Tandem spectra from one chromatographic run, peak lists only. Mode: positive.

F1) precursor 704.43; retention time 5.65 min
main peaks: [704.42, 704.19, 701.73, 697.59, 693.80, 681.41, 676.21, 604.02, 483.78, 427.49, 397.23, 317.12, 307.16, 275.67, 254.13, 247.08, 178.77, 164.10, 133.08, 124.08, 102.06, 48.10]

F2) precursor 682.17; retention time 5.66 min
main peaks: [682.16, 681.91, 680.41, 650.80, 566.25, 545.68, 533.32, 438.59, 417.25, 266.16, 255.15, 239.63, 220.79, 203.06, 202.61, 202.12, 177.11, 133.08, 102.07, 97.49]
other peaks: [167.12, 164.42]

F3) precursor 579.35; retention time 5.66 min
main peaks: [579.60, 574.34, 550.84, 451.24, 408.22, 407.22, 398.23, 305.15, 247.09, 245.07, 244.14, 233.07, 215.07, 207.05, 187.12, 177.04, 174.42, 163.03, 133.09, 132.40, 126.38, 80.03]

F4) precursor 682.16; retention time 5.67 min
main peaks: [682.41, 682.15, 671.90, 657.39, 557.31, 479.29, 467.60, 465.27, 443.95, 418.76, 360.73, 356.69, 269.16, 248.10, 180.11, 158.09, 149.74, 147.10, 146.09, 133.08, 103.08, 102.07]

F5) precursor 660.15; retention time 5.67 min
main peaks: [660.40, 660.14, 659.89, 649.99, 631.87, 623.36, 609.38, 579.67, 550.99, 521.75, 491.81, 447.26, 315.18, 203.59, 199.09, 196.44, 189.04, 180.11, 177.11, 133.08, 129.09, 65.42]

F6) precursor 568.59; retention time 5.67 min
main peaks: [566.84, 441.75, 421.23, 335.18, 305.12, 292.31, 247.09, 217.10, 199.09, 189.12, 189.04, 180.59, 177.11, 173.09, 168.43, 165.08, 151.08, 144.09, 141.41, 137.07, 133.09, 104.87]

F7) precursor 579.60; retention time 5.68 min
main peaks: [579.60, 579.35, 525.63, 405.17, 403.23, 371.20, 268.14, 257.14, 243.10, 237.13, 216.12, 207.05, 195.10, 163.76, 153.07, 144.09, 143.59, 133.09, 121.73, 102.07, 101.06, 82.51]

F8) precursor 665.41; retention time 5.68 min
main peaks: [661.90, 650.04, 649.13, 648.87, 622.37, 590.07, 487.29, 463.27, 436.27, 307.52, 265.13, 265.11, 259.81, 255.13, 235.07, 217.61, 191.13, 158.09, 133.09, 127.07, 105.11, 102.07]

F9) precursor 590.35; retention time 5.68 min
main peaks: [590.60, 572.85, 549.97, 476.92, 459.23, 440.23, 431.25, 261.10, 254.48, 252.42, 243.12, 239.12, 191.13, 173.11, 160.07, 158.59, 153.10, 147.10, 133.09, 129.09, 124.08, 102.57]

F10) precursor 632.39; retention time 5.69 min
main peaks: [632.38, 623.37, 609.46, 588.95, 558.82, 510.20, 380.01, 375.20, 301.16, 276.19, 243.12, 221.07, 207.05, 202.11, 199.10, 189.44, 189.05, 180.61, 135.09, 133.09, 129.09, 109.07]

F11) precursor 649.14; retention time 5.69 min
main peaks: [649.39, 649.13, 261.10, 177.11, 151.08, 133.08, 124.08, 102.06]
other peaks: [623.75, 588.36, 557.83, 534.08, 523.30, 521.30, 481.26, 445.74, 368.21, 246.15, 209.13, 188.09, 136.41, 101.06]

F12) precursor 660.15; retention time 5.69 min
main peaks: [660.40, 660.15, 659.90, 658.62, 658.40, 651.38, 638.60, 627.64, 626.88, 544.31, 521.28, 281.16, 271.15, 247.08, 233.07, 189.05, 180.58, 166.09, 145.02, 133.09, 131.09, 102.08]

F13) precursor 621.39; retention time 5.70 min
main peaks: [611.36, 605.11, 597.34, 582.36, 580.35, 574.38, 421.24, 317.13, 283.14, 251.08, 243.12, 221.07, 199.09, 180.10, 159.03, 153.60, 146.10, 133.09, 131.59, 124.08, 102.57, 58.01]

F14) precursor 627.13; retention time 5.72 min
main peaks: [627.37, 627.12, 626.88, 615.16, 133.08, 124.08]
other peaks: [625.37, 623.58, 615.87, 614.77, 589.85, 536.31, 261.10, 249.14, 207.05, 197.13, 195.78, 184.76, 181.40, 177.10, 172.11, 146.10]

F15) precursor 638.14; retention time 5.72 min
main peaks: [638.39, 638.13, 634.78, 632.35, 626.93, 623.55, 615.87, 561.93, 513.56, 433.23, 349.70, 231.13, 215.12, 213.14, 203.77, 201.40, 177.11, 146.09, 144.08, 140.40, 133.09, 131.59]

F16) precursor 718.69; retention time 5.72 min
main peaks: [718.68, 718.47, 718.43, 713.43, 706.66, 704.63, 685.93, 671.42, 535.31, 424.23, 374.82, 302.00, 259.14, 180.59, 177.11, 157.60, 153.11, 147.10, 136.08, 133.08, 124.08, 101.06]

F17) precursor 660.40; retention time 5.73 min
main peaks: [660.66, 660.55, 660.39, 647.99, 638.84, 635.41, 631.36, 529.34, 500.55, 485.27, 461.77, 305.13, 260.16, 247.10, 244.48, 199.10, 197.78, 188.60, 177.11, 160.61, 133.09, 109.59]

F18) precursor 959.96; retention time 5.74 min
main peaks: [960.10, 959.60, 957.43, 881.58, 804.78, 801.65, 755.43, 734.62, 729.78, 728.78, 674.67, 671.31, 651.06, 545.76, 496.73, 444.68, 420.75, 389.21, 380.41, 319.15]
other peaks: [960.26, 737.07]

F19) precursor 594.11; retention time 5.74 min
main peaks: [594.36, 594.10, 593.86, 579.35, 545.33, 498.34, 496.78, 455.25, 405.22, 389.21, 360.12, 268.14, 210.12, 163.10, 153.75, 151.08, 146.06, 133.08, 131.09, 124.08, 109.45, 102.07]

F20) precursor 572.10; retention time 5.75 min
main peaks: [572.36, 572.09, 571.83, 543.31, 523.30, 492.93, 349.20, 246.14, 228.37, 224.12, 215.79, 210.10, 187.78, 174.76, 173.11, 153.75, 151.09, 148.42, 133.09, 125.07, 124.08, 109.58]

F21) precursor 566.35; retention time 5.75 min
main peaks: [562.31, 556.59, 537.33, 465.26, 460.60, 403.72, 388.21, 293.17, 285.14, 283.17, 221.07, 191.12, 187.12, 179.36, 177.11, 175.62, 165.11, 157.09, 143.09, 133.08, 132.40, 121.73]

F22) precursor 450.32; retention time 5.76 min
main peaks: [414.30, 339.27, 321.26, 243.17, 231.17, 217.16, 213.16, 201.16, 187.15, 171.12, 163.15, 161.13, 159.12, 157.10, 149.13, 147.12, 143.08, 133.10, 131.09, 121.10, 119.08, 107.08]

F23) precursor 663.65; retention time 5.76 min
main peaks: [663.90, 663.65, 663.39, 652.60, 641.63, 641.35, 638.38, 580.50, 477.25, 365.20, 265.09, 239.08, 191.13, 186.10, 182.45, 181.08, 151.08, 146.10, 133.09, 129.09, 124.08, 78.97]

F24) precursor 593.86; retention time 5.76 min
main peaks: [594.11, 593.86, 591.15, 564.33, 551.32, 444.59, 408.90, 359.20, 307.68, 247.08, 243.12, 177.78, 175.11, 173.12, 172.12, 158.43, 153.10, 144.07, 133.09, 131.09, 124.08, 102.07]

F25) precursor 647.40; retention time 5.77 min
main peaks: [647.74, 644.57, 629.97, 627.12, 609.35, 587.57, 535.67, 531.76, 359.19, 257.14, 242.64, 213.61, 198.61, 195.78, 177.11, 151.08, 133.09, 131.07, 127.07, 107.07, 101.06, 94.08]

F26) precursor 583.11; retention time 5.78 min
main peaks: [561.94, 455.27, 450.27, 447.75, 447.27, 409.16, 301.91, 283.66, 241.14, 231.77, 213.12, 206.14, 199.10, 184.44, 177.11, 159.03, 158.43, 150.08, 136.08, 134.10, 133.08, 124.08]

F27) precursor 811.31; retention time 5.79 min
main peaks: [426.14, 425.13]
other peaks: [754.95, 726.47, 688.87, 485.27, 463.28, 460.77, 441.95, 428.14, 427.14, 323.90, 280.08, 276.27, 261.10, 198.12, 170.57, 167.77, 165.60, 147.10, 143.09, 94.07]

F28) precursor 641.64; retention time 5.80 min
main peaks: [641.88, 641.64, 641.38, 638.60, 626.58, 626.15, 608.86, 592.84, 495.28, 477.93, 409.16, 247.09, 239.14, 177.11, 163.10, 158.10, 157.94, 153.10, 139.26, 134.09, 133.09, 92.37]

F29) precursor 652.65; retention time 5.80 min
main peaks: [652.90, 652.75, 652.65, 652.38, 640.94, 639.92, 617.37, 604.13, 471.54, 469.02, 450.88, 439.00, 409.16, 305.11, 203.06, 202.79, 199.09, 178.12, 173.11, 151.08, 146.10, 133.09]

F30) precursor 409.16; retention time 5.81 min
main peaks: [409.16]
other peaks: [407.17, 380.44, 357.79, 352.86, 342.45, 334.86, 332.35, 316.85, 289.15, 289.10, 288.89, 233.13, 221.07, 199.72, 196.93, 144.53, 126.97, 126.74, 124.87, 119.09, 105.92]

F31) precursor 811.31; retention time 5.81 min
main peaks: [426.14, 425.13]
other peaks: [794.50, 705.40, 492.78, 441.74, 429.14, 428.15, 427.13, 425.58, 321.18, 220.78, 215.13, 209.15, 169.18, 169.12, 165.11, 133.10, 131.59, 112.23, 109.08, 102.07]

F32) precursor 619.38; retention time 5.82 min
main peaks: [619.62, 608.74, 584.37, 410.17, 409.17, 388.23, 343.71, 291.12, 266.16, 260.47, 257.16, 202.63, 195.09, 188.12, 177.10, 151.09, 139.42, 138.10, 133.09, 109.08, 94.07, 78.51]

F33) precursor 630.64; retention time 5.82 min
main peaks: [630.88, 630.63, 630.38, 623.03, 612.86, 609.68, 597.36, 536.30, 501.96, 463.75, 426.25, 414.75, 414.24, 247.08, 235.16, 205.14, 203.60, 188.77, 177.11, 158.10, 133.09, 102.06]

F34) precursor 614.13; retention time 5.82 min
main peaks: [614.38, 612.15, 611.98, 611.76, 595.35, 594.60, 589.67, 576.53, 500.29, 489.28, 456.28, 372.70, 337.21, 256.14, 240.14, 237.64, 210.45, 193.11, 177.11, 125.05, 109.07, 62.59]

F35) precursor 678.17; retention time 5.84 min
main peaks: [678.14, 677.90, 676.21, 675.16, 656.42, 656.18, 643.03, 641.89, 625.38, 616.79, 596.89, 492.29, 463.26, 374.53, 304.17, 191.12, 180.11, 160.11, 158.09, 133.08, 131.09, 124.08]

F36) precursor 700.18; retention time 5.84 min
main peaks: [700.43, 700.16, 699.92, 696.69, 696.51, 682.10, 667.08, 657.06, 526.64, 509.54, 359.22, 254.48, 212.46, 202.10, 200.12, 169.10, 158.09, 149.09, 143.75, 138.10, 131.09, 113.67]

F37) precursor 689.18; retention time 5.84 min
main peaks: [689.17, 688.93, 687.41, 685.68, 662.36, 647.37, 583.32, 573.83, 523.31, 477.27, 391.25, 286.17, 279.11, 243.11, 217.13, 191.12, 173.12, 153.10, 151.08, 129.09, 116.09, 74.39]

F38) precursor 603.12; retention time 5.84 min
main peaks: [603.36, 572.36, 560.01, 552.06, 542.81, 508.32, 422.24, 381.24, 319.16, 283.18, 245.82, 220.45, 177.11, 175.11, 169.76, 164.40, 160.11, 158.10, 131.09, 130.08, 129.06, 124.08]

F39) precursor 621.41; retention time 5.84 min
main peaks: [621.42, 619.87, 619.63, 619.37, 612.38, 586.33, 569.09, 568.33, 531.97, 448.26, 409.16, 345.19, 312.82, 213.13, 204.10, 199.09, 189.04, 188.10, 147.10, 133.08, 116.08, 67.90]

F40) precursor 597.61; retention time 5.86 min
main peaks: [597.86, 597.60, 597.36, 594.16, 564.35, 559.82, 549.33, 514.96, 367.22, 359.19, 328.07, 316.67, 279.11, 270.49, 255.15, 247.08, 240.47, 231.14, 202.12, 188.78, 145.08, 129.09]

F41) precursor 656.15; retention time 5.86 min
main peaks: [656.15, 656.08, 655.88, 653.39, 641.38, 629.17, 628.99, 619.61, 589.72, 491.55, 466.50, 461.84, 365.53, 196.44, 177.11, 147.10, 133.09]
other peaks: [653.07, 644.68, 629.99, 388.71, 190.12]

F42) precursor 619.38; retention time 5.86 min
main peaks: [619.63, 619.37, 608.41, 606.85, 603.37, 603.19, 598.10, 597.36, 594.76, 567.69, 543.33, 536.31, 517.30, 401.56, 389.21, 353.20, 239.81, 226.16, 199.09, 133.09, 131.09, 92.62]

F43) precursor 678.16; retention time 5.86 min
main peaks: [678.40, 678.17, 677.92, 677.91, 675.81, 652.99, 645.42, 588.33, 536.66, 533.96, 477.28, 442.75, 350.81, 312.17, 253.65, 205.07, 202.46, 177.11, 153.10, 143.07, 129.10, 96.09]

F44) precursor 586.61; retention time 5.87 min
main peaks: [586.61, 584.83, 573.09, 568.34, 525.31, 468.81, 434.25, 263.09, 261.14, 202.13, 173.60, 167.06, 164.60, 158.09, 147.10, 135.08, 133.09, 131.09, 124.08, 121.73, 102.07, 101.06]

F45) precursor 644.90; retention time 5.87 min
main peaks: [645.21, 645.14, 644.89, 623.39, 620.35, 610.36, 572.33, 448.58, 379.70, 287.14, 263.14, 205.79, 198.11, 197.14, 191.13, 183.10, 164.32, 158.09, 155.09, 145.09, 135.72, 104.16]

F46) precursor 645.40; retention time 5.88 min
main peaks: [645.61, 645.39, 645.13, 635.88, 629.20, 612.13, 574.53, 514.31, 495.70, 487.29, 477.28, 419.23, 396.23, 318.15, 288.93, 177.11, 171.11, 168.43, 147.10, 133.09, 124.08, 100.99]

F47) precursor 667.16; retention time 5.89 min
main peaks: [667.41, 667.15, 666.95, 666.89, 634.37, 629.19, 620.10, 597.59, 544.90, 522.30, 477.03, 448.27, 383.69, 377.21, 190.12, 187.12, 177.11, 163.10, 161.06, 131.59, 102.67, 87.91]

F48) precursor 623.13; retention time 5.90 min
main peaks: [623.38, 623.19, 623.13, 623.05, 622.97, 622.88, 622.76, 620.97, 620.42, 611.78, 589.85, 582.02, 499.84, 429.73, 407.58, 372.22, 213.10, 187.62, 165.10, 133.09, 131.09, 102.07]

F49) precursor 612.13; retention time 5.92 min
main peaks: [612.37, 612.12, 578.34, 567.74, 567.56, 564.66, 553.00, 534.58, 521.28, 383.74, 243.13, 217.11, 190.08, 183.77, 179.10, 173.10, 165.08, 164.08, 149.07, 146.10, 133.08, 124.08]

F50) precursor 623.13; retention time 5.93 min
main peaks: [623.37, 623.13, 622.88, 621.42, 617.35, 597.76, 590.36, 577.66, 534.73, 301.16, 298.16, 230.46, 221.07, 207.05, 201.86, 188.13, 180.10, 177.16, 177.11, 146.09, 139.07, 102.07]

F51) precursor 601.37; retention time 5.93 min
main peaks: [601.37, 601.12, 535.14, 475.30, 433.26, 346.72, 204.12, 180.61, 177.11, 173.10, 171.62, 159.80, 158.42, 158.10, 151.09, 149.74, 145.10, 131.59, 131.10, 103.08, 102.07, 91.38]

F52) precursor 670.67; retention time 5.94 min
main peaks: [670.91, 670.66, 670.40, 649.16, 627.36, 623.05, 613.69, 604.07, 534.30, 525.31, 501.32, 462.77, 457.50, 433.24, 352.21, 253.15, 187.61, 177.11, 158.43, 139.08, 133.09, 131.09]

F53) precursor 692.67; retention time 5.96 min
main peaks: [692.66, 692.42, 690.42, 672.11, 671.76, 670.92, 659.65, 658.05, 600.00, 551.32, 441.93, 434.83, 396.56, 368.19, 314.24, 279.10, 191.13, 189.13, 170.12, 146.10, 133.09, 50.79]

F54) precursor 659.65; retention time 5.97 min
main peaks: [659.90, 659.66, 659.40, 657.06, 645.31, 645.13, 601.62, 594.94, 507.29, 472.27, 449.75, 419.75, 388.76, 363.22, 231.13, 223.62, 205.14, 176.08, 157.02, 133.08, 109.07, 68.02]

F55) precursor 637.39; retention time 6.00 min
main peaks: [637.64, 637.40, 634.60, 623.57, 593.02, 580.37, 552.54, 543.83, 519.81, 426.76, 408.57, 373.74, 362.87, 345.18, 309.67, 261.10, 253.09, 215.12, 187.61, 133.09, 131.09, 101.06]

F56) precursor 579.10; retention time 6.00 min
main peaks: [579.09, 558.85, 505.31, 459.26, 425.26, 403.24, 357.70, 304.17, 290.16, 240.15, 231.13, 211.14, 198.36, 193.11, 188.61, 174.11, 171.10, 165.11, 147.10, 146.41, 131.08, 116.09]

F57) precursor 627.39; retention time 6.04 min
main peaks: [627.72, 627.38, 627.16, 625.74, 625.35, 617.57, 584.70, 578.56, 531.30, 492.30, 485.62, 399.23, 391.24, 339.53, 320.67, 253.15, 180.11, 178.11, 158.42, 153.10, 133.09, 124.60]

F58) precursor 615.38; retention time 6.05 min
main peaks: [615.62, 613.70, 613.38, 613.07, 605.38, 595.37, 593.93, 557.59, 473.78, 445.91, 443.25, 382.72, 317.17, 314.17, 265.18, 247.08, 180.10, 151.09, 149.75, 144.07, 133.09, 116.09]

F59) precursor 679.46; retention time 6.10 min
main peaks: [679.45, 676.75, 676.42, 676.08, 672.64, 605.21, 598.74, 470.29, 467.28, 404.33, 401.90, 368.52, 324.19, 173.56, 158.09, 146.10, 133.10]
other peaks: [502.61, 426.76, 419.27, 303.14, 153.09]

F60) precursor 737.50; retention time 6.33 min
main peaks: [737.50, 663.15, 639.73, 227.11]
other peaks: [714.16, 712.19, 706.10, 690.04, 666.75, 646.03, 596.76, 556.67, 553.74, 516.86, 485.17, 419.20, 411.24, 301.18, 291.11, 235.08, 153.09, 147.25]

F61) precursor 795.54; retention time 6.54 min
main peaks: [795.55, 681.89, 678.83, 664.69, 439.69, 425.91, 384.21, 360.96, 331.21]
other peaks: [793.73, 793.50, 765.51, 713.71, 685.63, 684.79, 520.76, 519.82, 516.17, 509.22, 500.81, 238.25, 194.09]

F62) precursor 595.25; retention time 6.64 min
main peaks: [595.25, 361.16]
other peaks: [595.32, 534.77, 532.77, 529.90, 510.74, 509.18, 475.77, 465.26, 438.85, 378.24, 339.18, 329.24, 315.24, 280.88, 280.08, 265.18, 242.92, 217.08, 149.02, 141.05]

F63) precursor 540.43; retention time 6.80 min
main peaks: [341.32, 340.32, 284.27, 283.26, 102.09]
other peaks: [505.81, 504.91, 480.26, 458.76, 395.49, 366.32, 366.21, 348.50, 340.86, 294.57, 189.16, 163.94, 128.11, 123.12, 99.32, 71.32, 57.61]

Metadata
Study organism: Actinomyces
Mass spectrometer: maXis
Dataset: ICBG Stuffs Upload
Keywords: proteomics
